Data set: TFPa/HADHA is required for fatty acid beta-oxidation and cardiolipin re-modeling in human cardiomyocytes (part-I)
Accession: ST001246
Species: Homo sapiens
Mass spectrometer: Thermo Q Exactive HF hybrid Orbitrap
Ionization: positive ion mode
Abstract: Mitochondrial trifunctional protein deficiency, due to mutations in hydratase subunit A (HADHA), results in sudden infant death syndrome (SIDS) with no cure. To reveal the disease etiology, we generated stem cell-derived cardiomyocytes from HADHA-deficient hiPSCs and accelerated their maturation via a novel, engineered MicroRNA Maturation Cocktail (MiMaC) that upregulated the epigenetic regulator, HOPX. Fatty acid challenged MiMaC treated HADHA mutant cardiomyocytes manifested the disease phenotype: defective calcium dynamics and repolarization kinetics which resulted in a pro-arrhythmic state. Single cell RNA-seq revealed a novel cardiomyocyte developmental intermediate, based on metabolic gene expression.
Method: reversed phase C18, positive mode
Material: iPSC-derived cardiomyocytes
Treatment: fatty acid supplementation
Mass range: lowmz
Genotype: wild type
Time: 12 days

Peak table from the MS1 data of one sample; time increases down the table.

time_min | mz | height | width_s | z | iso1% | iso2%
6.34 | 799.6721 | 1.9e5 | 4 | - | - | -
6.35 | 187.1519 | 2.5e5 | 4 | - | - | -
6.36 | 822.6372 | 3.0e5 | 5 | 1 | 52 | -
6.36 | 848.6521 | 3.0e5 | 4 | 1 | 58 | -
6.36 | 862.6293 | 7.4e5 | 4 | 1 | 46 | -
6.37 | 214.1053 | 3.9e5 | 3 | - | - | -
6.38 | 1156.7688 | 1.1e6 | 4 | 1 | 67 | 24
6.38 | 824.5540 | 7.7e5 | 7 | - | - | -
6.38 | 866.6631 | 7.2e5 | 5 | 1 | 48 | -
6.38 | 1134.7863 | 5.0e5 | 5 | 1 | 70 | 34
6.38 | 644.5975 | 3.4e5 | 3 | 1 | 35 | -
6.38 | 195.1440 | 2.2e5 | 4 | - | - | -
6.39 | 214.1018 | 7.8e5 | 10 | - | - | -
6.39 | 214.0738 | 3.4e5 | 5 | - | - | -
6.39 | 214.0705 | 2.5e5 | 3 | - | - | -
6.40 | 282.2806 | 2.9e5 | 5 | 1 | 23 | -
6.41 | 1130.1257 | 2.5e6 | 4 | 1 | 92 | 37
6.41 | 609.6040 | 2.5e6 | 4 | - | - | -
6.41 | 131.1624 | 2.3e6 | 8 | - | - | -
6.41 | 775.6403 | 1.8e6 | 5 | 1 | 24 | -
6.41 | 141.3888 | 1.4e6 | 4 | - | - | -
6.41 | 1152.1079 | 1.3e6 | 4 | 1 | 86 | 33
6.41 | 141.3924 | 8.6e5 | 4 | - | - | -
6.41 | 1130.7542 | 5.6e5 | 4 | 1 | 69 | -
6.41 | 623.6198 | 5.6e5 | 4 | - | - | -
6.41 | 141.6396 | 5.5e5 | 4 | - | - | -
6.41 | 825.5574 | 4.9e5 | 7 | 1 | 34 | -
6.41 | 776.5563 | 4.9e5 | 6 | 1 | 46 | -
6.41 | 680.7036 | 4.7e5 | 3 | 1 | 59 | -
6.41 | 163.1648 | 4.3e5 | 4 | - | - | -
6.41 | 796.6199 | 4.0e5 | 7 | 1 | 44 | -
6.41 | 310.3125 | 3.3e5 | 4 | - | - | -
6.41 | 141.6432 | 3.1e5 | 4 | - | - | -
6.41 | 694.7183 | 2.7e5 | 2 | - | - | -
6.41 | 163.1690 | 2.4e5 | 4 | - | - | -
6.41 | 163.4157 | 1.9e5 | 3 | - | - | -
6.41 | 1108.7702 | 2.4e5 | 3 | 1 | 98 | -
6.42 | 638.6557 | 2.3e6 | 4 | 1 | 50 | 15
6.42 | 624.6421 | 1.0e6 | 4 | 1 | 54 | -
6.42 | 603.5223 | 5.2e5 | 3 | - | - | -
6.42 | 230.1402 | 3.9e5 | 251 | - | - | -
6.42 | 192.1384 | 3.4e5 | 27 | - | - | -
6.43 | 641.5114 | 1.3e6 | 3 | 1 | 39 | -
6.43 | 517.4728 | 2.7e5 | 4 | 2 | 62 | -
6.43 | 798.5378 | 2.2e5 | 2 | - | - | -
6.44 | 135.0838 | 4.8e5 | 9 | - | - | -
6.44 | 224.2008 | 2.0e5 | 9 | - | - | -
6.45 | 198.1767 | 2.7e5 | 3 | - | - | -
6.46 | 211.1935 | 3.7e5 | 5 | - | - | -
6.46 | 726.5410 | 1.1e6 | 4 | 1 | 47 | 14
6.46 | 748.5227 | 4.9e5 | 4 | 1 | 50 | -
6.47 | 214.1012 | 7.8e5 | 5 | - | - | -
6.47 | 414.2695 | 4.3e5 | 6 | 1 | 11 | -
6.49 | 782.6055 | 2.3e6 | 5 | 1 | 41 | 12
6.49 | 705.5625 | 1.5e6 | 4 | - | - | -
6.49 | 662.5718 | 1.1e6 | 4 | 1 | 47 | -
6.49 | 302.1444 | 1.1e6 | 6 | - | - | -
6.49 | 667.5273 | 9.5e5 | 4 | 1 | 44 | 15
6.49 | 804.5877 | 6.2e5 | 4 | 1 | 48 | -
6.49 | 338.2325 | 4.6e5 | 7 | - | - | -
6.49 | 323.1965 | 3.9e5 | 6 | 1 | 25 | -
6.49 | 124.0870 | 3.9e5 | 78 | - | - | -
6.49 | 225.2093 | 3.6e5 | 4 | - | - | -
6.49 | 464.3736 | 2.6e5 | 4 | - | - | -
6.49 | 437.3456 | 2.5e5 | 6 | - | - | -
6.49 | 279.1449 | 2.2e5 | 5 | - | - | -
6.49 | 338.3417 | 2.2e5 | 4 | - | - | -
6.49 | 826.5688 | 2.1e5 | 3 | - | - | -
6.49 | 491.4433 | 1.9e5 | 4 | - | - | -
6.49 | 479.3926 | 6.2e5 | 6 | 1 | 23 | -
6.49 | 774.5387 | 5.9e5 | 4 | 1 | 45 | -
6.49 | 546.4882 | 3.9e5 | 3 | 1 | 30 | -
6.49 | 994.7162 | 3.3e5 | 3 | 1 | 59 | -
6.49 | 317.1149 | 3.1e5 | 8 | - | - | -
6.49 | 750.5588 | 2.5e5 | 5 | - | - | -
6.49 | 435.3217 | 2.3e5 | 5 | - | - | -
6.49 | 591.5824 | 2.1e5 | 4 | - | - | -
6.50 | 850.6716 | 2.7e5 | 3 | 1 | 36 | -
6.51 | 131.1623 | 2.3e6 | 13 | - | - | -
6.51 | 188.0547 | 4.4e5 | 27 | - | - | -
6.51 | 130.1641 | 2.5e5 | 6 | - | - | -
6.52 | 752.5563 | 1.8e6 | 5 | 1 | 48 | -
6.52 | 761.5885 | 4.4e5 | 9 | - | - | -
6.52 | 893.6243 | 2.9e5 | 2 | 1 | 61 | -
6.52 | 851.6373 | 3.9e5 | 4 | - | - | -
6.52 | 265.1435 | 2.8e5 | 8 | - | - | -
6.52 | 568.5659 | 2.6e5 | 3 | - | - | -
6.52 | 734.5696 | 2.4e5 | 4 | - | - | -
6.52 | 828.6920 | 2.0e5 | 3 | - | - | -
6.52 | 577.5664 | 2.0e5 | 2 | - | - | -
6.53 | 800.6523 | 1.1e6 | 4 | 1 | 51 | -
6.53 | 825.6569 | 3.5e5 | 5 | - | - | -
6.53 | 138.0914 | 3.2e5 | 21 | - | - | -
6.54 | 203.6681 | 1.1e6 | 5 | - | - | -
6.54 | 836.1682 | 8.1e5 | 5 | - | - | -
6.54 | 203.6742 | 6.7e5 | 5 | - | - | -
6.54 | 820.5829 | 5.2e5 | 5 | 1 | 62 | -
6.54 | 124.9998 | 3.1e5 | 2 | - | - | -
6.54 | 903.6517 | 2.6e5 | 3 | - | - | -
6.54 | 768.5908 | 2.2e5 | 2 | - | - | -
